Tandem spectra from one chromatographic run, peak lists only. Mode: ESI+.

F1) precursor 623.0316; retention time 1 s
MZ  INTENSITY
289.931  58
331.945  101
351.952  79
393.964  205
413.970  138
415.967  115
455.983  172
457.979  57
475.989  198
477.986  342
540.004  853
541.006  95
558.015  279
623.033  1000

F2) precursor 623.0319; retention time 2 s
MZ  INTENSITY
289.932  58
331.944  106
351.951  77
393.964  203
413.971  112
415.966  110
455.983  167
457.979  63
475.990  185
477.985  333
540.004  881
541.007  116
558.015  284
623.031  1000

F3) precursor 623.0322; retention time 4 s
MZ  INTENSITY
289.932  64
331.945  115
351.952  82
393.964  223
413.971  136
415.966  124
455.983  179
457.979  59
475.990  224
477.986  365
540.004  912
541.006  105
558.016  312
623.031  1000

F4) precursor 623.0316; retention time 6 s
MZ  INTENSITY
289.931  59
331.944  120
351.952  79
393.964  204
413.971  135
415.967  121
455.983  184
457.979  62
475.990  215
477.986  345
540.004  927
541.007  101
558.015  292
623.031  1000

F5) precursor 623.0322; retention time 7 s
MZ  INTENSITY
289.931  78
331.944  119
351.952  76
393.964  214
413.971  136
415.966  125
455.983  170
457.978  55
475.990  207
477.985  363
540.004  928
541.005  100
558.015  293
623.032  1000

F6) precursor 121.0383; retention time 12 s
MZ  INTENSITY
77.006  442
78.012  27
79.021  412
80.024  42
81.001  40
91.023  176
94.013  53
95.019  296
103.025  893
104.031  44
105.016  233
105.042  1000
106.047  47

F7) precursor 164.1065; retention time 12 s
MZ  INTENSITY
70.031  115
88.044  430
94.035  103
102.062  584
103.064  80
108.014  170
118.059  78
120.075  476
121.038  123
123.041  391
133.011  277
148.039  604
150.043  1000
164.108  709

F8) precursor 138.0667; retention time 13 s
MZ  INTENSITY
77.006  362
91.024  614
91.994  46
93.040  195
94.012  58
95.019  194
102.018  49
103.025  1000
104.029  81
105.016  112
110.007  73
119.009  185
121.038  566
136.037  62

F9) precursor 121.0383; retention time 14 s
MZ  INTENSITY
77.006  313
78.011  31
79.022  329
81.002  61
91.023  124
95.020  178
102.017  34
103.026  655
104.029  61
105.015  124
105.041  1000
106.045  71

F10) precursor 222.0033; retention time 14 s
MZ  INTENSITY
105.042  181
108.029  155
121.038  229
132.055  192
133.041  221
133.064  180
134.035  194
135.018  128
146.058  211
149.060  511
151.052  921
164.086  1000
166.064  288
202.125  392

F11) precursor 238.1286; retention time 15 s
MZ  INTENSITY
105.041  37
121.038  43
133.040  180
135.019  58
136.027  58
147.081  42
148.052  42
151.053  1000
152.056  82
161.038  67
163.078  160
178.102  355
179.106  36
193.067  37

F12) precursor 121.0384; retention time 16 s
MZ  INTENSITY
77.006  349
79.022  327
81.001  27
91.024  28
95.019  138
103.025  693
104.030  49
105.016  126
105.041  1000
106.044  59

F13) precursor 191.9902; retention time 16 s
MZ  INTENSITY
91.024  158
103.026  223
105.041  668
117.043  68
118.039  119
119.046  597
121.039  87
132.054  81
133.039  99
134.072  1000
135.020  428
136.030  120
148.090  73
151.052  465

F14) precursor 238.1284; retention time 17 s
MZ  INTENSITY
105.041  65
121.038  44
133.040  197
135.020  56
135.055  51
136.027  58
148.053  35
151.052  1000
152.056  99
161.038  71
163.077  133
178.102  337
179.105  35
193.066  35

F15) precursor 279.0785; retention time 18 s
MZ  INTENSITY
92.019  246
95.030  48
105.041  101
108.016  602
122.045  97
124.061  1000
125.064  63
145.065  62
155.989  448
160.090  76
186.013  330
204.026  596
213.096  227
279.078  118

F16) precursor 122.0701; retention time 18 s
MZ  INTENSITY
77.006  366
78.010  34
79.021  456
80.026  38
81.001  28
91.023  26
95.019  143
102.018  24
103.025  845
104.030  83
105.016  99
105.041  1000
106.045  162

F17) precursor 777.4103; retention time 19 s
MZ  INTENSITY
150.069  62
178.103  1000
179.106  129
282.122  48
291.195  36
319.192  48
391.252  43
405.233  42
419.249  60
459.208  181
460.212  48
582.317  63
600.327  57
777.410  121

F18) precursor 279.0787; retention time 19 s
MZ  INTENSITY
92.019  260
95.031  52
105.041  112
108.016  646
122.045  84
124.061  1000
125.045  42
125.064  68
145.066  44
155.989  434
186.014  279
204.026  500
213.096  212
279.079  106

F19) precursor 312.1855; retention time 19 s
MZ  INTENSITY
100.083  106
105.041  83
107.021  210
119.022  52
152.039  36
157.043  44
157.079  44
167.064  80
185.077  142
195.061  97
198.050  34
206.136  81
213.074  1000
214.078  121

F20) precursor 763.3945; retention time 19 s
MZ  INTENSITY
88.045  126
150.069  204
164.086  1000
178.102  460
277.178  257
282.122  354
308.117  125
377.236  175
405.233  264
459.208  745
460.210  208
568.299  119
586.310  131
763.393  202

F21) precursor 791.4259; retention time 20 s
MZ  INTENSITY
150.068  345
164.086  328
178.102  520
373.205  1000
374.208  246
377.237  329
391.253  372
405.232  596
406.236  151
419.249  668
420.252  184
582.316  338
596.332  385
597.335  145

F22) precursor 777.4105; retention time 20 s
MZ  INTENSITY
150.068  124
164.085  54
178.103  1000
179.106  126
359.189  93
363.220  73
391.216  134
391.251  70
419.248  91
459.208  135
568.300  88
582.316  61
600.327  59
777.410  103

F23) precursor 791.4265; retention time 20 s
MZ  INTENSITY
150.068  370
164.086  335
178.103  607
373.205  1000
374.209  261
377.237  307
391.253  387
405.233  529
406.235  128
419.249  694
420.252  183
582.317  287
596.332  397
597.335  159

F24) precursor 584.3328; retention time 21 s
MZ  INTENSITY
148.089  1000
149.092  115
150.068  82
164.086  25
194.099  127
196.078  60
290.163  41
347.223  31
361.241  242
362.245  61
389.237  212
390.240  52
407.248  61
584.332  60

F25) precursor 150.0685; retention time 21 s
MZ  INTENSITY
65.004  42
77.006  97
78.010  36
79.022  265
91.022  72
95.017  52
103.025  395
104.029  57
105.016  54
105.041  1000
106.043  78
108.982  79
119.011  60
123.994  68

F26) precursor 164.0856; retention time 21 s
MZ  INTENSITY
77.007  50
79.022  113
95.020  67
103.024  182
105.016  30
105.041  1000
117.040  25
121.038  42
144.023  25
148.037  27
150.040  29
150.984  40

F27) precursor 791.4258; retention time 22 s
MZ  INTENSITY
150.068  317
178.103  625
179.106  74
210.095  158
306.159  102
359.189  776
360.192  189
377.237  573
378.240  141
387.185  256
405.233  1000
406.236  272
582.316  595
583.319  230

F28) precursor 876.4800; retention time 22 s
MZ  INTENSITY
178.103  792
320.176  101
391.253  680
392.256  161
419.249  295
440.249  134
566.321  215
637.360  224
663.377  1000
664.380  428
665.384  98
681.387  102
858.469  107
876.480  213

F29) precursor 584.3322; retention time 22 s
MZ  INTENSITY
134.072  1000
135.075  110
148.089  726
149.092  74
150.068  418
178.103  113
179.050  85
210.095  447
276.147  342
347.224  482
348.227  122
375.220  364
376.223  90
584.332  101

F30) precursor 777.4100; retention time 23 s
MZ  INTENSITY
150.068  837
164.086  422
178.103  887
179.106  172
210.096  264
292.143  255
359.188  631
363.220  624
387.185  309
391.216  1000
392.220  251
568.299  605
569.305  194
777.411  181

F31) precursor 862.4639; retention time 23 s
MZ  INTENSITY
164.087  145
178.103  1000
224.112  148
377.237  188
391.252  250
405.233  154
419.248  387
502.289  208
566.323  195
649.360  650
650.363  263
667.373  241
685.382  190
862.464  387

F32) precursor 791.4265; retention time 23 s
MZ  INTENSITY
150.069  507
164.086  322
178.103  278
210.095  225
306.160  247
359.189  293
373.205  502
377.237  598
378.240  141
387.185  286
405.233  1000
406.236  256
582.317  591
583.320  234

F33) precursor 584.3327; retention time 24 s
MZ  INTENSITY
134.072  1000
135.075  110
148.089  288
150.069  264
178.103  210
179.050  97
180.082  73
210.095  364
276.147  284
347.224  387
348.227  83
375.220  266
376.223  66
584.330  87

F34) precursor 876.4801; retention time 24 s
MZ  INTENSITY
178.103  1000
197.110  301
310.202  238
316.156  428
379.227  189
391.254  704
392.258  185
419.248  279
548.250  267
566.322  227
663.375  933
664.380  371
858.466  231
876.475  392

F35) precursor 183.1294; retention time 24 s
MZ  INTENSITY
72.047  1000
73.050  61
81.038  96
91.024  73
93.040  48
97.939  119
105.042  59
115.026  49
123.054  51
128.038  84
142.053  90
152.039  61
165.050  103
166.055  84

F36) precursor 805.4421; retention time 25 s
MZ  INTENSITY
150.068  279
178.103  631
179.106  80
210.095  150
320.176  102
373.205  856
374.208  208
387.185  249
391.253  609
392.256  154
419.249  1000
420.252  265
596.332  576
597.336  231

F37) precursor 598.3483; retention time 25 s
MZ  INTENSITY
128.081  55
148.089  1000
149.092  114
150.068  219
156.079  58
186.130  42
194.099  114
210.095  125
290.164  55
361.241  269
362.244  75
389.237  197
390.240  52
598.348  83

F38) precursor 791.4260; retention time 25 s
MZ  INTENSITY
150.068  244
164.086  187
178.103  1000
179.106  129
210.095  126
306.159  123
373.205  282
377.236  238
387.184  128
405.232  433
406.236  111
473.224  285
582.316  259
791.427  115

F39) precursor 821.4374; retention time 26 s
MZ  INTENSITY
150.068  874
178.102  1000
179.050  716
240.108  330
346.193  488
387.185  209
391.253  361
407.248  781
419.249  381
435.244  956
436.247  270
551.275  442
552.280  330
821.437  640

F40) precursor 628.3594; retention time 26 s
MZ  INTENSITY
150.069  35
164.085  36
178.102  1000
179.050  69
179.106  121
210.095  92
224.111  81
320.176  51
391.253  229
392.255  51
419.248  158
420.250  46
628.359  95

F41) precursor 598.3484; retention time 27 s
MZ  INTENSITY
128.082  30
134.071  57
148.089  1000
149.092  114
150.068  172
156.080  38
194.099  116
210.095  125
290.164  55
361.240  265
362.243  72
389.236  194
390.240  54
598.348  82

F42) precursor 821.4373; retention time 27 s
MZ  INTENSITY
150.068  956
178.102  1000
179.050  623
240.108  332
346.193  554
389.199  222
391.252  328
407.248  730
419.249  320
435.245  985
436.247  258
551.272  464
552.279  321
821.435  586

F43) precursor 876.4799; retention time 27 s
MZ  INTENSITY
178.103  688
210.095  122
307.155  137
325.165  195
377.237  630
378.239  162
405.232  260
502.289  138
552.305  211
623.344  208
649.360  1000
650.363  429
858.468  225
876.478  267

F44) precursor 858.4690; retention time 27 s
MZ  INTENSITY
120.055  40
178.102  1000
179.050  47
179.106  122
224.112  153
320.177  42
391.252  222
392.256  65
419.248  321
420.251  89
488.272  33
566.321  63
635.342  38
858.469  433

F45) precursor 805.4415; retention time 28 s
MZ  INTENSITY
150.068  363
164.085  120
178.102  855
210.095  175
320.176  115
373.205  876
374.207  210
387.184  258
391.253  653
392.256  167
419.249  1000
420.252  264
596.332  503
597.335  194

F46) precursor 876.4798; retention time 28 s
MZ  INTENSITY
164.086  228
178.102  368
210.095  197
307.155  285
325.166  284
377.236  513
405.232  323
474.292  302
502.288  498
623.345  213
649.360  1000
650.363  443
858.469  342
876.478  304

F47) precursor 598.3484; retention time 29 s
MZ  INTENSITY
134.072  133
148.089  1000
149.092  91
150.068  120
194.098  91
210.094  109
238.128  78
290.164  49
333.209  49
361.240  229
362.244  70
389.237  182
390.241  45
598.346  79

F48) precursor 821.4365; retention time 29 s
MZ  INTENSITY
150.069  218
178.103  1000
238.129  251
359.188  692
360.191  153
377.236  405
391.252  239
405.232  766
406.235  199
415.218  190
419.248  384
582.316  805
583.319  300
819.459  319

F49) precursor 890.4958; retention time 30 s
MZ  INTENSITY
178.103  925
179.106  114
320.176  117
325.166  170
391.253  777
392.256  195
419.249  320
440.250  144
566.322  237
637.360  212
663.376  1000
664.380  453
872.485  198
890.495  284

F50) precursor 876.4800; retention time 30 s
MZ  INTENSITY
164.085  408
210.095  258
289.143  278
307.155  362
325.166  334
377.237  407
405.232  377
474.293  507
502.288  773
623.344  250
649.360  1000
650.363  440
858.468  362
876.477  314

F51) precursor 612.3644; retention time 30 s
MZ  INTENSITY
134.072  372
148.089  1000
149.092  104
150.068  138
194.098  87
196.078  274
238.128  401
239.132  59
276.147  185
347.225  479
348.228  113
375.220  373
376.224  88
612.363  135

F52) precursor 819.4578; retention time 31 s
MZ  INTENSITY
150.068  109
178.102  1000
179.106  124
238.129  253
359.188  323
377.237  210
391.252  318
405.232  400
406.235  104
419.249  469
420.252  130
582.316  539
583.319  204
819.456  377

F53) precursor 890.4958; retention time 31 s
MZ  INTENSITY
178.103  1000
210.095  120
320.176  126
325.166  175
391.253  801
392.256  209
419.249  330
440.250  146
566.322  230
637.361  219
663.376  979
664.380  429
872.485  195
890.496  268

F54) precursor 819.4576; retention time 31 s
MZ  INTENSITY
150.068  182
178.102  1000
238.129  275
359.189  227
373.205  161
377.237  247
391.253  318
405.233  511
406.236  129
419.249  476
420.252  133
582.317  642
583.320  250
819.458  382

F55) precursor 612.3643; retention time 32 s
MZ  INTENSITY
134.072  927
148.089  1000
149.092  113
150.068  227
165.033  104
196.078  500
238.129  667
239.132  104
276.147  369
347.224  708
348.227  165
375.220  526
376.224  118
612.364  142

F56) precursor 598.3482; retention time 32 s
MZ  INTENSITY
137.035  20
163.077  20
168.117  26
178.103  1000
179.050  70
179.106  129
224.112  108
320.177  24
391.252  86
392.256  24
419.249  72
598.348  95

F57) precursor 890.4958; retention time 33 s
MZ  INTENSITY
178.103  1000
179.106  139
320.176  113
325.166  147
391.253  715
392.256  184
419.249  286
440.249  129
566.321  206
637.360  179
663.375  785
664.379  350
872.483  170
890.494  256

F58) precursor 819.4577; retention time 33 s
MZ  INTENSITY
150.068  426
164.085  303
178.103  812
238.128  409
373.205  661
377.236  491
391.252  273
405.232  1000
406.235  245
415.217  251
419.249  361
582.316  980
583.319  331
819.457  287

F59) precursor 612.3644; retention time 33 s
MZ  INTENSITY
134.072  1000
135.075  111
148.089  573
150.068  216
165.034  99
180.082  107
196.078  472
238.129  652
239.132  110
276.147  344
347.225  530
348.228  119
375.220  387
612.363  111

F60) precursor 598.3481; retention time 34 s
MZ  INTENSITY
163.078  25
168.117  26
178.103  1000
179.050  81
179.106  129
180.082  24
224.112  129
320.175  28
391.254  102
419.248  65
420.251  21
598.348  105

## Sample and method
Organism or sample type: Moorena bouillonii
Mass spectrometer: impact HD
Study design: Crude extracts of field-collected -cultured Moorena bouillonii and related Lyngbya cyanobacteria from many tropical sites were profiled by LC-MS/MS for molecular networking. Samples include QC and analysis blanks; sites include shrimp-associated and non-associated collections.
Setting: Guam
Extract: dichloromethane-methanol (2:1)
Shrimp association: shrimp
Latitude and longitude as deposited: 13.44 N, 144.64 E
Material: cyanobacterial biomass
Data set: Moorena bouillonii extracts
Accession: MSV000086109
